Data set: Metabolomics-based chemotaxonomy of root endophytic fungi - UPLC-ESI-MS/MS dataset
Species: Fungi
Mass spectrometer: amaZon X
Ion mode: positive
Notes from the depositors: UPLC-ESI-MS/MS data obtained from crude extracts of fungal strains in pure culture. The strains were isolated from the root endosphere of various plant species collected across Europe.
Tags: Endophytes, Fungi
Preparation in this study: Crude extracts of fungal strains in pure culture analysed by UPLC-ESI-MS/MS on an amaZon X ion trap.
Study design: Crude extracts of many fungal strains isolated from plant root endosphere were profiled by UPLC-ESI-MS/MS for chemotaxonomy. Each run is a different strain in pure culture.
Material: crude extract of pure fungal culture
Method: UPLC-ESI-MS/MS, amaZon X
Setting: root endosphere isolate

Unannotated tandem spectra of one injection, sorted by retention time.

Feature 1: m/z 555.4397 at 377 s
++++ (> 60 %) at m/z 511.1395.
+++ (25–60 %) at m/z 536.2528, 512.2861, 467.2151, 338.9594, 441.1136.
++ (5–25 %) at m/z 449.2135, 536.4172, 511.2831, 421.1710, 493.1065, 494.1566, 537.2164, 436.9897, 385.9281, 539.5298, 521.1847, 465.2435.

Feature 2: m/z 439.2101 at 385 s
++++ (> 60 %) at m/z 272.9827.
+++ (25–60 %) at m/z 421.0474.
++ (5–25 %) at m/z 403.0338, 379.0092, 397.0664, 273.9712, 381.0306, 375.0500, 422.0308, 217.0388, 405.0925, 335.0109, 404.0121, 420.0607, 393.0532, 353.1119, 381.9510, 385.0445.

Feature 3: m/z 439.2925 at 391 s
++++ (> 60 %) at m/z 421.0157, 272.9822.
+++ (25–60 %) at m/z 379.0511, 397.0465, 393.0451, 403.0578.
++ (5–25 %) at m/z 422.0367, 375.1089, 380.9926, 274.0396, 380.0518, 420.1940, 245.0018, 377.0740, 419.1279, 351.0505, 398.0508, 376.0476.

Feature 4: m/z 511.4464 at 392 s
++++ (> 60 %) at m/z 467.1945, 493.2045, 492.2293.
+++ (25–60 %) at m/z 443.1736, 495.1052, 397.1859, 317.1491, 449.1110, 427.0685, 470.4370, 423.1159, 494.1096, 485.8349, 346.8876, 509.2362, 482.9294, 221.1621, 437.0684.

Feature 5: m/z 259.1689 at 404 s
++++ (> 60 %) at m/z 186.9761, 240.9966, 191.0523.
+++ (25–60 %) at m/z 231.0820, 131.0842, 188.9956, 238.8967, 157.0227, 229.9284, 171.0215, 205.0526.
++ (5–25 %) at m/z 235.8051, 196.9595, 248.2758, 162.9263, 215.1136, 212.8971, 211.1737.

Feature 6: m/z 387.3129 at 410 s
++++ (> 60 %) at m/z 247.1125, 369.1786.
++ (5–25 %) at m/z 370.1971, 229.1493, 248.1612, 341.1626, 351.1307, 371.2049.
+ (≤ 5 %) at m/z 367.1278, 162.9977, 368.1384, 230.1061, 342.1767, 164.0000, 282.1777, 254.9680, 376.8969, 354.1422.

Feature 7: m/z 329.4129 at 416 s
++++ (> 60 %) at m/z 311.1597.
+++ (25–60 %) at m/z 293.1642, 187.0965, 312.1494.
++ (5–25 %) at m/z 189.1035, 145.0911, 273.1493, 221.1179, 294.1987, 147.0807, 247.0855, 183.0514, 251.0874, 133.1225, 185.1217, 275.1373, 283.1496, 287.0835.

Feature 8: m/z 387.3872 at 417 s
++++ (> 60 %) at m/z 229.0737.
+++ (25–60 %) at m/z 369.1419.
++ (5–25 %) at m/z 230.0926, 370.1401, 247.0564, 162.9762.
+ (≤ 5 %) at m/z 342.2297, 221.1157, 341.2300, 264.9284, 371.2079.

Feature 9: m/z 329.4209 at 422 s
++++ (> 60 %) at m/z 311.1388.
+++ (25–60 %) at m/z 293.1374.
++ (5–25 %) at m/z 273.1118, 312.1831, 187.1288, 189.1317, 251.1655, 145.0949, 283.1601, 201.1480, 247.0878, 255.0912, 294.1912, 147.0893, 275.1548, 269.1587, 133.0898, 237.0757.

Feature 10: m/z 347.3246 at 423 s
++++ (> 60 %) at m/z 329.1544.
++ (5–25 %) at m/z 330.1563, 311.1609.
+ (≤ 5 %) at m/z 293.1570, 312.2070, 273.1041, 221.0297, 187.0789, 201.1154, 177.1415, 189.1052, 145.0453, 109.1039, 255.1310, 317.1744, 289.1872, 147.1285.

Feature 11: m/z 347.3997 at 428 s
++++ (> 60 %) at m/z 329.1802.
++ (5–25 %) at m/z 330.1639, 311.1755, 201.1441.
+ (≤ 5 %) at m/z 293.1643, 189.1445, 221.0773, 187.1147, 312.1495, 273.0916, 251.1240, 283.1801, 291.0958, 202.1443, 203.1382, 185.1112, 294.1222, 177.1411.

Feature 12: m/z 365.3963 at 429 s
++++ (> 60 %) at m/z 329.1605, 347.1555.
++ (5–25 %) at m/z 177.1103, 330.1753, 311.1473, 345.1768, 327.1666, 348.1510, 221.0714, 346.1995, 293.2445, 211.0667, 169.0533, 189.1694.
+ (≤ 5 %) at m/z 141.0304, 187.1588, 291.1931, 271.1093.
